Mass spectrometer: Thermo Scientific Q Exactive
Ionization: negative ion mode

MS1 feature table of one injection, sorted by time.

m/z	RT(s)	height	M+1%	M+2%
209.999	895	2.0e5	-	-
836.975	895	1.7e5	-	-
674.979	895	1.6e5	-	-
319.038	895	9.2e4	-	-
493.491	895	8.7e4	-	-
673.026	898	3.2e5	-	-
867.016	898	3.0e5	-	-
659.000	899	4.0e5	-	-
196.994	899	3.8e5	-	-
792.481	899	3.6e5	-	-
537.015	899	3.6e5	-	-
985.507	899	3.5e5	-	-
715.646	899	2.2e5	-	-
554.014	899	2.2e5	-	-
374.005	899	1.6e5	-	-
710.980	899	8.4e4	-	-
85.595	899	7.8e4	-	-
914.984	901	4.8e5	-	-
308.030	901	4.7e5	-	-
892.025	901	4.4e5	-	-
823.006	901	4.0e5	-	-
955.985	901	3.7e5	64	-
576.997	901	3.5e5	-	-
710.479	901	3.0e5	-	-
845.967	901	9.9e4	-	-
920.499	901	9.8e4	-	-
635.991	901	3.8e5	-	-
82.003	901	3.0e5	-	-
223.916	901	1.8e5	-	-
387.787	901	1.8e5	-	-
741.003	902	4.5e5	-	-
111.020	902	3.1e5	-	-
769.523	902	2.4e5	-	-
863.006	902	2.1e5	-	-
813.014	902	1.8e5	-	-
658.498	902	1.1e5	-	-
949.519	902	8.8e4	-	-
552.449	902	6.2e4	-	-
810.023	902	4.9e5	56	-
839.044	902	4.5e5	-	-
728.522	902	2.9e5	-	-
82.003	902	2.8e5	-	-
141.235	902	2.2e5	-	-
908.518	902	2.1e5	-	-
292.010	902	1.9e5	-	-
511.025	902	1.8e5	-	-
374.013	902	1.7e5	-	-
605.015	902	9.4e4	-	-
632.524	903	3.5e5	-	-
714.424	903	2.2e5	-	-
387.784	903	1.9e5	-	-
100.009	903	1.8e5	-	-
365.031	903	8.5e4	-	-
703.011	904	4.8e5	-	-
744.011	904	4.5e5	-	-
903.505	904	4.3e5	-	-
837.996	904	2.9e5	-	-
621.007	904	2.8e5	-	-
632.532	904	2.8e5	-	-
919.998	904	2.4e5	-	-
226.027	904	2.4e5	-	-
933.026	904	4.9e5	-	-
755.993	904	3.5e5	-	-
785.013	904	3.4e5	-	-
921.046	904	3.4e5	-	-
141.037	904	3.1e5	-	-
429.022	904	2.4e5	-	-
594.988	905	4.3e5	-	-
576.997	905	4.0e5	-	-
563.012	905	3.8e5	52	-
554.039	905	3.6e5	-	-
362.981	905	2.4e5	-	-
714.432	905	2.0e5	-	-
292.003	905	9.7e4	-	-
633.538	905	3.3e5	-	-
619.019	905	2.8e5	-	-
673.989	905	1.7e5	-	-
304.963	905	1.0e5	-	-
197.048	905	8.8e4	-	-
183.013	905	8.0e4	-	-
224.165	906	1.7e5	-	-
140.008	906	1.7e5	-	-
577.547	906	1.5e5	-	-
141.059	906	9.1e4	-	-
318.067	906	8.4e4	-	-
305.100	906	8.4e4	-	-
80.925	906	4.9e4	-	-
728.020	906	4.6e5	-	-
974.028	906	3.5e5	-	-
225.026	906	3.2e5	-	-
141.053	906	2.4e5	-	-
810.524	906	2.3e5	-	-
504.995	906	2.1e5	-	-
72.072	906	5.9e4	-	-
867.015	907	3.5e5	-	-
785.515	907	2.9e5	-	-
826.014	907	4.6e5	-	-
124.001	907	4.3e5	-	-
616.996	907	2.9e5	-	-
280.978	907	2.8e5	-	-
388.272	907	2.0e5	-	-
662.510	907	2.0e5	-	-
757.542	907	8.8e4	-	-
897.495	908	3.8e5	-	-
82.003	908	2.2e5	-	-
691.185	908	2.2e5	-	-
306.198	908	2.0e5	-	-
604.515	909	4.0e5	-	-
956.485	909	2.3e5	-	-
167.065	909	1.9e5	-	-
526.987	909	1.5e5	-	-
915.988	909	9.1e4	-	-
456.016	909	8.4e4	-	-
621.508	909	8.3e4	-	-
662.009	909	3.4e5	-	-
305.854	909	2.4e5	-	-
769.524	909	2.0e5	-	-
87.045	909	1.6e5	-	-
93.476	909	5.4e4	-	-
908.017	910	2.9e5	-	-
867.516	910	2.8e5	-	-
945.006	910	2.5e5	-	-
949.019	910	2.1e5	-	-
304.962	910	1.7e5	-	-
375.178	910	9.2e4	-	-
469.707	910	8.7e4	-	-
833.983	910	6.6e4	-	-
456.008	910	6.0e4	-	-
646.018	910	3.6e5	-	-
785.013	910	3.6e5	-	-
633.545	910	3.5e5	-	-
701.021	910	2.4e5	-	-
826.514	910	2.2e5	-	-
605.016	910	2.2e5	-	-
224.130	910	1.5e5	-	-
505.766	910	6.5e4	-	-
810.023	911	4.9e5	-	-
636.042	911	3.2e5	-	-
111.020	911	3.2e5	-	-
155.032	911	2.3e5	-	-
82.003	911	2.1e5	-	-
879.497	911	1.9e5	-	-
715.652	911	1.9e5	-	-
586.998	911	1.7e5	-	-
97.026	911	6.7e4	-	-
144.024	911	4.6e5	-	-
472.036	911	4.4e5	-	-
388.274	911	1.8e5	-	-
674.978	911	1.6e5	-	-
143.075	911	1.2e5	-	-
960.998	912	2.6e5	-	-
404.003	912	9.6e4	-	-
649.008	912	3.6e5	-	-
731.011	912	2.5e5	-	-
703.512	912	2.0e5	-	-
292.002	912	7.5e4	-	-
140.993	913	3.9e5	-	-
594.988	913	3.4e5	-	-
345.220	913	1.4e5	-	-
305.084	913	1.2e5	-	-
226.027	914	1.8e5	-	-
209.999	914	1.5e5	-	-
860.994	914	4.2e5	-	-
721.958	914	1.9e5	-	-
754.973	914	1.7e5	-	-
729.974	914	1.7e5	-	-
672.969	914	1.6e5	-	-
125.993	914	1.2e5	-	-
756.981	914	7.7e4	-	-
633.977	914	7.2e4	-	-
386.940	914	5.9e4	-	-
425.004	914	4.8e4	-	-
592.027	915	2.7e5	-	-
885.963	915	2.3e5	-	-
803.960	915	1.9e5	-	-
545.014	915	1.4e5	-	-
508.963	915	8.4e4	-	-
664.982	915	6.5e4	-	-
886.464	915	5.4e4	-	-
586.973	915	4.6e5	-	-
658.975	915	3.8e5	-	-
669.477	915	3.3e5	-	-
429.022	915	2.9e5	-	-
512.986	915	2.6e5	-	-
915.484	915	2.2e5	-	-
140.798	915	1.7e5	-	-
927.967	915	1.5e5	-	-
595.490	915	1.4e5	-	-
212.090	915	1.3e5	-	-
647.970	915	1.3e5	-	-
676.993	915	1.2e5	-	-
263.148	915	1.1e5	-	-
99.037	915	6.9e4	-	-
545.971	916	4.4e5	-	-
553.987	916	3.8e5	44	-
534.492	916	3.4e5	-	-
470.024	916	3.0e5	-	-
635.990	916	2.7e5	-	-
381.009	916	2.4e5	-	-
904.983	916	2.2e5	-	-
